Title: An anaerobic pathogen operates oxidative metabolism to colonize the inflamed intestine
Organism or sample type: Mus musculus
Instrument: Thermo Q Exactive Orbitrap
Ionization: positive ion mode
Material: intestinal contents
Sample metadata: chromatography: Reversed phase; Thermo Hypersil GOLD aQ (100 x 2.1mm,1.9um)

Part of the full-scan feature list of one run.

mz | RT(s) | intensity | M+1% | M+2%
80.0498 | 999 | 1.1e6 | - | -
74.0964 | 999 | 2.5e6 | - | -
84.0812 | 1000 | 8.1e6 | - | -
74.0964 | 1001 | 2.4e6 | - | -
84.0812 | 1002 | 7.8e6 | - | -
74.0964 | 1002 | 3.1e6 | - | -
118.0862 | 1003 | 2.0e6 | - | -
87.0809 | 1003 | 8.4e5 | - | -
83.0609 | 1004 | 1.8e6 | - | -
84.0812 | 1004 | 7.6e6 | 0 | -
74.0964 | 1004 | 2.6e6 | - | -
84.0812 | 1005 | 7.9e6 | - | -
83.0609 | 1006 | 1.9e6 | - | -
84.0813 | 1007 | 7.6e6 | - | -
203.1432 | 1007 | 1.2e6 | 18 | -
80.0498 | 1007 | 1.1e6 | - | -
83.0609 | 1007 | 2.1e6 | - | -
84.0813 | 1008 | 7.9e6 | - | -
74.0964 | 1008 | 2.8e6 | - | -
258.2793 | 1008 | 2.9e6 | 17 | 1
87.0809 | 1008 | 8.5e5 | - | -
84.0813 | 1009 | 7.5e6 | - | -
118.0862 | 1009 | 2.1e6 | - | -
84.0813 | 1009 | 8.1e6 | - | -
74.0964 | 1009 | 2.7e6 | - | -
80.0498 | 1009 | 1.1e6 | - | -
83.0609 | 1010 | 2.2e6 | - | -
74.0964 | 1010 | 2.8e6 | - | -
80.0498 | 1010 | 1.1e6 | - | -
84.0813 | 1010 | 7.4e6 | 6 | -
118.0862 | 1010 | 2.0e6 | - | -
84.0812 | 1011 | 7.6e6 | 6 | -
74.0964 | 1012 | 2.8e6 | - | -
74.0964 | 1013 | 2.8e6 | - | -
118.0862 | 1013 | 2.1e6 | - | -
84.0812 | 1014 | 8.0e6 | - | -
83.0609 | 1014 | 2.1e6 | - | -
74.0964 | 1015 | 2.9e6 | - | -
118.0862 | 1015 | 2.0e6 | - | -
90.5262 | 1015 | 7.7e5 | - | -
92.0372 | 1016 | 8.8e5 | - | -
74.0964 | 1017 | 3.0e6 | - | -
92.0372 | 1017 | 8.6e5 | - | -
84.0812 | 1018 | 7.3e6 | - | -
74.0964 | 1019 | 2.9e6 | - | -
92.0372 | 1019 | 8.7e5 | - | -
84.0812 | 1019 | 8.1e6 | - | -
74.0964 | 1020 | 3.0e6 | - | -
83.0609 | 1020 | 2.1e6 | - | -
84.0813 | 1020 | 7.6e6 | - | -
118.0862 | 1020 | 2.1e6 | - | -
74.0964 | 1021 | 2.9e6 | - | -
84.0812 | 1021 | 7.8e6 | - | -
83.0609 | 1022 | 2.0e6 | - | -
84.0812 | 1023 | 7.7e6 | - | -
74.0964 | 1023 | 3.0e6 | - | -
92.0372 | 1024 | 8.7e5 | - | -
74.0964 | 1024 | 3.1e6 | - | -
118.0862 | 1024 | 1.9e6 | - | -
92.0372 | 1025 | 9.3e5 | - | -
83.0609 | 1026 | 2.3e6 | - | -
84.0812 | 1026 | 7.8e6 | 0 | -
74.0964 | 1026 | 3.2e6 | 5 | -
200.2010 | 1026 | 2.0e6 | 13 | 1
80.0498 | 1026 | 1.2e6 | - | -
92.0372 | 1027 | 9.4e5 | - | -
90.5262 | 1027 | 8.2e5 | - | -
84.0812 | 1027 | 8.3e6 | 5 | -
74.0964 | 1027 | 3.0e6 | - | -
87.0809 | 1027 | 8.5e5 | - | -
84.0812 | 1028 | 7.8e6 | - | -
84.0812 | 1028 | 7.4e6 | - | -
83.0609 | 1029 | 2.2e6 | 1 | -
84.0812 | 1029 | 7.8e6 | - | -
193.1588 | 1029 | 7.6e5 | 14 | -
90.5262 | 1030 | 7.7e5 | - | -
118.0862 | 1030 | 2.0e6 | - | -
83.0609 | 1030 | 1.8e6 | - | -
84.0812 | 1031 | 7.3e6 | - | -
84.0812 | 1031 | 7.4e6 | - | -
74.0964 | 1033 | 3.3e6 | - | -
84.0812 | 1034 | 7.3e6 | - | -
80.0498 | 1034 | 1.2e6 | - | -
457.3675 | 1034 | 9.4e5 | 33 | 5
74.0964 | 1034 | 3.2e6 | - | -
74.0964 | 1036 | 3.1e6 | - | -
84.0812 | 1037 | 8.1e6 | - | -
74.0964 | 1037 | 3.4e6 | - | -
83.0609 | 1037 | 2.4e6 | - | -
193.1588 | 1037 | 1.6e6 | 13 | 1
92.0372 | 1038 | 9.9e5 | - | -
84.0812 | 1039 | 7.5e6 | - | -
87.0809 | 1039 | 8.2e5 | - | -
84.0812 | 1040 | 7.4e6 | - | -
118.0862 | 1041 | 2.0e6 | - | -
267.1720 | 1041 | 1.1e6 | 13 | -
84.0813 | 1041 | 6.7e6 | - | -
74.0964 | 1042 | 3.5e6 | - | -
87.0809 | 1042 | 8.1e5 | - | -
118.0863 | 1043 | 1.9e6 | - | -
118.0862 | 1043 | 2.0e6 | - | -
162.0762 | 1043 | 7.9e5 | - | -
80.0498 | 1044 | 1.2e6 | - | -
83.0609 | 1044 | 1.9e6 | 1 | -
84.0812 | 1045 | 7.0e6 | - | -
74.0964 | 1045 | 3.2e6 | - | -
118.0861 | 1045 | 1.9e6 | - | -
92.0372 | 1045 | 9.0e5 | - | -
87.0809 | 1045 | 7.7e5 | - | -
74.0964 | 1046 | 3.3e6 | - | -
83.0609 | 1046 | 1.8e6 | - | -
80.0498 | 1046 | 1.2e6 | - | -
616.3457 | 1046 | 8.9e5 | 29 | 6
84.0812 | 1046 | 7.0e6 | 6 | -
84.0813 | 1047 | 6.7e6 | - | -
267.1720 | 1047 | 1.0e6 | 14 | -
74.0964 | 1048 | 3.1e6 | - | -
84.0812 | 1048 | 7.1e6 | 0 | -
83.0609 | 1048 | 2.1e6 | - | -
92.0372 | 1048 | 9.1e5 | - | -
118.0863 | 1049 | 1.9e6 | - | -
92.0372 | 1049 | 8.9e5 | - | -
74.0964 | 1050 | 4.1e6 | 5 | -
84.0813 | 1051 | 6.9e6 | - | -
80.0498 | 1051 | 1.2e6 | - | -
74.0964 | 1051 | 3.0e6 | - | -
162.0762 | 1052 | 7.9e5 | - | -
84.0812 | 1052 | 7.1e6 | - | -
92.0372 | 1052 | 9.4e5 | - | -
74.0964 | 1052 | 2.9e6 | - | -
83.0609 | 1053 | 2.1e6 | - | -
80.0498 | 1053 | 1.2e6 | - | -
84.0812 | 1053 | 7.4e6 | - | -
74.0964 | 1053 | 3.1e6 | - | -
118.0862 | 1054 | 1.8e6 | - | -
83.0609 | 1055 | 1.5e6 | - | -
84.0812 | 1055 | 7.6e6 | - | -
74.0964 | 1055 | 3.1e6 | - | -
83.0609 | 1055 | 2.2e6 | - | -
74.0964 | 1056 | 3.1e6 | - | -
83.0609 | 1058 | 1.6e6 | - | -
118.0862 | 1058 | 1.8e6 | - | -
84.0813 | 1059 | 7.2e6 | - | -
83.0609 | 1059 | 2.0e6 | 1 | -
84.0812 | 1060 | 6.9e6 | - | -
74.0964 | 1060 | 3.0e6 | - | -
83.0609 | 1060 | 2.0e6 | 1 | -
80.0498 | 1061 | 1.3e6 | - | -
162.0761 | 1061 | 7.8e5 | - | -
84.0812 | 1062 | 7.1e6 | - | -
83.0609 | 1062 | 2.0e6 | - | -
74.0964 | 1062 | 3.2e6 | - | -
80.0498 | 1062 | 1.3e6 | - | -
118.0862 | 1063 | 1.9e6 | - | -
84.0812 | 1064 | 5.9e6 | - | -
74.0964 | 1064 | 3.0e6 | - | -
84.0812 | 1065 | 7.3e6 | - | -
80.0498 | 1065 | 1.4e6 | - | -
87.0808 | 1065 | 8.5e5 | - | -
74.0964 | 1066 | 3.1e6 | - | -
83.0609 | 1066 | 2.1e6 | 1 | -
118.0861 | 1066 | 1.8e6 | - | -
74.0964 | 1067 | 3.0e6 | - | -
84.0812 | 1068 | 7.2e6 | - | -
92.0372 | 1068 | 9.7e5 | - | -
80.0498 | 1069 | 1.3e6 | - | -
84.0812 | 1069 | 7.6e6 | 0 | -
74.0964 | 1069 | 3.1e6 | - | -
74.0964 | 1070 | 3.0e6 | - | -
84.0812 | 1070 | 7.1e6 | - | -
83.0609 | 1070 | 2.2e6 | - | -
84.0813 | 1071 | 6.6e6 | - | -
92.0372 | 1071 | 9.3e5 | - | -
74.0964 | 1072 | 3.0e6 | - | -
162.0761 | 1072 | 8.1e5 | - | -
118.0862 | 1072 | 1.8e6 | - | -
83.0609 | 1073 | 2.1e6 | - | -
162.0762 | 1073 | 8.1e5 | - | -
84.0812 | 1073 | 7.0e6 | - | -
304.2998 | 1073 | 2.9e6 | 22 | 2
74.0964 | 1074 | 3.0e6 | - | -
118.0862 | 1074 | 1.9e6 | - | -
83.0609 | 1077 | 1.4e6 | - | -
84.0812 | 1078 | 7.0e6 | 6 | -
74.0964 | 1078 | 3.1e6 | - | -
83.0609 | 1078 | 2.1e6 | - | -
74.0964 | 1078 | 3.0e6 | - | -
118.0862 | 1079 | 1.8e6 | - | -
84.0812 | 1080 | 7.0e6 | - | -
74.0964 | 1080 | 3.0e6 | - | -
80.0498 | 1081 | 1.5e6 | - | -
92.0372 | 1081 | 1.0e6 | - | -
162.0761 | 1082 | 8.6e5 | - | -
83.0609 | 1082 | 2.1e6 | - | -
118.0862 | 1082 | 1.8e6 | - | -
84.0812 | 1083 | 6.7e6 | - | -
118.0862 | 1083 | 1.8e6 | - | -
162.0762 | 1084 | 8.9e5 | - | -
92.0372 | 1084 | 1.0e6 | - | -
84.0812 | 1084 | 6.9e6 | 6 | -
293.0972 | 1086 | 8.0e5 | 21 | 2
84.0812 | 1087 | 7.0e6 | - | -
74.0964 | 1087 | 3.1e6 | - | -
84.0812 | 1087 | 7.0e6 | - | -
83.0609 | 1087 | 2.2e6 | 1 | -
111.0202 | 1087 | 9.7e5 | - | -
162.0761 | 1088 | 8.9e5 | - | -
496.3481 | 1088 | 7.8e5 | 24 | 6
118.0862 | 1089 | 1.8e6 | - | -
84.0812 | 1091 | 6.6e6 | - | -
279.1591 | 1092 | 2.6e6 | 17 | -
80.0498 | 1092 | 1.5e6 | - | -
455.3519 | 1092 | 9.0e5 | 30 | 5
301.1410 | 1092 | 8.9e5 | 18 | -
74.0964 | 1092 | 3.2e6 | - | -
83.0609 | 1092 | 2.3e6 | 1 | -
84.0812 | 1092 | 7.2e6 | 6 | -
74.0964 | 1095 | 3.2e6 | - | -
84.0812 | 1095 | 6.8e6 | - | -
83.0609 | 1096 | 2.1e6 | - | -
80.0498 | 1096 | 1.5e6 | - | -
149.0234 | 1096 | 8.7e5 | 9 | -
84.0813 | 1096 | 6.4e6 | - | -
149.0234 | 1096 | 8.1e5 | 10 | -
162.0761 | 1097 | 8.9e5 | - | -
87.0808 | 1097 | 8.4e5 | - | -
84.0812 | 1097 | 6.8e6 | - | -
74.0964 | 1097 | 3.3e6 | - | -
84.0812 | 1098 | 6.7e6 | - | -
87.0808 | 1098 | 8.1e5 | - | -
118.0862 | 1099 | 1.7e6 | - | -
162.0761 | 1099 | 9.0e5 | - | -
80.0498 | 1100 | 1.5e6 | - | -
92.0372 | 1101 | 1.1e6 | - | -
74.0964 | 1101 | 3.1e6 | - | -
83.0609 | 1101 | 2.3e6 | - | -
80.0498 | 1102 | 1.5e6 | - | -
162.0762 | 1102 | 8.9e5 | - | -
84.0812 | 1102 | 6.4e6 | 6 | -
92.0372 | 1103 | 1.1e6 | - | -
74.0964 | 1103 | 3.2e6 | - | -
118.0862 | 1103 | 1.6e6 | - | -
111.0202 | 1103 | 1.2e6 | - | -
84.0812 | 1103 | 6.8e6 | 6 | -
118.0862 | 1104 | 1.5e6 | - | -
84.0813 | 1104 | 5.9e6 | 6 | -
74.0964 | 1104 | 3.1e6 | - | -
83.0609 | 1104 | 1.7e6 | - | -
92.0372 | 1104 | 1.1e6 | - | -
87.0809 | 1105 | 8.5e5 | - | -
84.0812 | 1105 | 6.7e6 | 6 | -
118.0863 | 1106 | 1.6e6 | - | -
80.0498 | 1107 | 1.6e6 | - | -
162.0762 | 1107 | 9.4e5 | - | -
84.0813 | 1107 | 6.4e6 | 6 | -
80.0499 | 1107 | 1.5e6 | - | -
74.0964 | 1108 | 3.2e6 | - | -
84.0812 | 1108 | 6.1e6 | - | -
118.0862 | 1109 | 1.7e6 | - | -
84.0812 | 1110 | 6.3e6 | - | -
83.0609 | 1110 | 2.2e6 | - | -
118.0862 | 1110 | 1.8e6 | - | -
92.0372 | 1110 | 1.0e6 | - | -
162.0762 | 1110 | 9.7e5 | - | -
83.0609 | 1111 | 2.1e6 | - | -
83.0609 | 1112 | 1.7e6 | - | -
92.0372 | 1113 | 1.0e6 | - | -
84.0812 | 1113 | 6.0e6 | - | -
80.0498 | 1113 | 1.6e6 | - | -
74.0964 | 1113 | 3.4e6 | - | -
297.2425 | 1114 | 1.5e6 | 20 | -
84.0812 | 1114 | 6.2e6 | - | -
74.0964 | 1115 | 3.3e6 | - | -
80.0498 | 1115 | 1.6e6 | - | -
162.0762 | 1115 | 9.1e5 | - | -
87.0809 | 1115 | 8.6e5 | - | -
118.0862 | 1115 | 1.6e6 | - | -
84.0813 | 1116 | 6.0e6 | - | -
74.0965 | 1116 | 2.9e6 | - | -
87.0809 | 1116 | 8.0e5 | - | -
84.0812 | 1117 | 6.0e6 | - | -
83.0609 | 1117 | 1.8e6 | - | -
80.0498 | 1118 | 1.5e6 | - | -
84.0813 | 1118 | 5.5e6 | - | -
162.0762 | 1118 | 8.8e5 | - | -
74.0964 | 1119 | 3.6e6 | - | -
92.0372 | 1119 | 1.0e6 | - | -
162.0762 | 1119 | 8.8e5 | - | -
80.0498 | 1120 | 1.7e6 | - | -
83.0609 | 1120 | 2.0e6 | - | -
84.0812 | 1121 | 6.2e6 | - | -
162.0762 | 1122 | 8.9e5 | - | -
84.0812 | 1122 | 6.1e6 | - | -
118.0862 | 1122 | 1.7e6 | - | -
84.0812 | 1123 | 5.7e6 | - | -
83.0609 | 1123 | 2.0e6 | - | -
80.0498 | 1123 | 1.6e6 | - | -
283.2632 | 1124 | 1.1e6 | 20 | 2
92.0372 | 1124 | 1.0e6 | - | -
162.0762 | 1124 | 9.1e5 | - | -
87.0809 | 1124 | 8.0e5 | - | -
74.0964 | 1124 | 3.6e6 | 5 | -
111.0202 | 1124 | 1.4e6 | - | -
87.0809 | 1125 | 7.7e5 | - | -
118.0862 | 1125 | 1.7e6 | - | -
80.0498 | 1125 | 1.6e6 | - | -
92.0372 | 1126 | 1.1e6 | - | -
84.0812 | 1126 | 6.2e6 | 6 | -
74.0964 | 1127 | 3.5e6 | - | -
83.0609 | 1127 | 2.2e6 | - | -
510.3640 | 1127 | 2.0e6 | 26 | 4
118.0862 | 1127 | 1.7e6 | - | -
111.0202 | 1127 | 1.4e6 | - | -
369.3516 | 1127 | 1.2e6 | - | -
515.3193 | 1127 | 9.2e5 | 26 | 5
87.0809 | 1127 | 8.2e5 | - | -
74.0964 | 1127 | 3.6e6 | - | -
80.0498 | 1128 | 1.6e6 | - | -
162.0762 | 1128 | 8.8e5 | - | -
92.0372 | 1128 | 1.1e6 | - | -
84.0813 | 1128 | 5.7e6 | - | -
118.0862 | 1128 | 1.8e6 | - | -
74.0964 | 1129 | 3.5e6 | - | -
84.0812 | 1129 | 6.1e6 | - | -
74.0964 | 1129 | 3.5e6 | - | -
84.0812 | 1130 | 5.8e6 | - | -
162.0761 | 1130 | 8.9e5 | - | -
84.0812 | 1132 | 6.1e6 | - | -
90.5262 | 1132 | 8.4e5 | - | -
441.3727 | 1133 | 1.8e6 | 33 | 6
87.0808 | 1133 | 8.0e5 | - | -
111.0202 | 1134 | 1.5e6 | - | -
92.0372 | 1134 | 1.0e6 | - | -
84.0812 | 1134 | 6.5e6 | 6 | -
80.0498 | 1134 | 1.6e6 | - | -
74.0964 | 1134 | 3.7e6 | - | -
83.0609 | 1134 | 2.3e6 | - | -
118.0862 | 1136 | 1.6e6 | - | -
111.0201 | 1136 | 1.4e6 | - | -
92.0372 | 1136 | 1.0e6 | - | -
74.0964 | 1136 | 3.6e6 | - | -
80.0498 | 1136 | 1.6e6 | - | -
90.5262 | 1136 | 8.3e5 | - | -
84.0812 | 1137 | 6.1e6 | 6 | -
118.0862 | 1137 | 1.7e6 | - | -
83.0609 | 1138 | 1.8e6 | - | -
80.0498 | 1139 | 1.6e6 | - | -
162.0762 | 1139 | 8.7e5 | - | -
118.0862 | 1139 | 1.6e6 | - | -
84.0813 | 1140 | 5.5e6 | - | -
83.0609 | 1140 | 1.8e6 | - | -
162.0762 | 1140 | 8.4e5 | - | -
84.0812 | 1141 | 6.2e6 | - | -
74.0964 | 1142 | 3.5e6 | - | -
74.0964 | 1142 | 3.4e6 | - | -
162.0762 | 1142 | 8.6e5 | - | -
84.0812 | 1143 | 6.2e6 | - | -
118.0862 | 1143 | 1.6e6 | - | -
111.0202 | 1143 | 1.5e6 | - | -
74.0964 | 1143 | 3.5e6 | - | -
80.0498 | 1143 | 1.6e6 | - | -
259.2058 | 1143 | 9.3e5 | 19 | -
102.0340 | 1143 | 7.8e5 | - | -
83.0609 | 1143 | 2.2e6 | - | -
92.0372 | 1144 | 1.0e6 | - | -
90.5262 | 1144 | 8.4e5 | - | -
162.0762 | 1144 | 8.1e5 | - | -
74.0964 | 1144 | 3.4e6 | - | -
80.0498 | 1145 | 1.6e6 | - | -
118.0862 | 1145 | 1.6e6 | - | -
87.0809 | 1145 | 8.1e5 | - | -
74.0964 | 1145 | 3.2e6 | - | -
84.0812 | 1146 | 5.8e6 | - | -
162.0762 | 1146 | 8.5e5 | - | -
118.0862 | 1146 | 1.7e6 | - | -
118.0862 | 1147 | 1.7e6 | - | -
111.0202 | 1147 | 1.4e6 | - | -
118.0862 | 1148 | 1.7e6 | - | -
162.0762 | 1148 | 8.6e5 | - | -
84.0813 | 1148 | 5.2e6 | - | -
84.0812 | 1149 | 5.9e6 | - | -
118.0862 | 1149 | 1.7e6 | - | -
162.0762 | 1149 | 9.1e5 | - | -
111.0202 | 1149 | 1.4e6 | - | -
83.0609 | 1149 | 1.6e6 | - | -
80.0498 | 1150 | 1.6e6 | - | -
84.0812 | 1150 | 5.7e6 | - | -
74.0964 | 1151 | 3.1e6 | - | -
74.0964 | 1151 | 2.9e6 | - | -
84.0812 | 1152 | 5.6e6 | - | -
87.0809 | 1152 | 8.0e5 | - | -
118.0862 | 1153 | 1.7e6 | - | -
111.0202 | 1153 | 1.5e6 | - | -
84.0813 | 1153 | 5.4e6 | - | -
92.0372 | 1153 | 1.1e6 | - | -
84.0812 | 1153 | 6.5e6 | - | -
83.0609 | 1153 | 2.0e6 | - | -
428.1986 | 1153 | 9.5e5 | 27 | 4
90.5262 | 1154 | 8.5e5 | - | -
80.0498 | 1154 | 1.6e6 | - | -
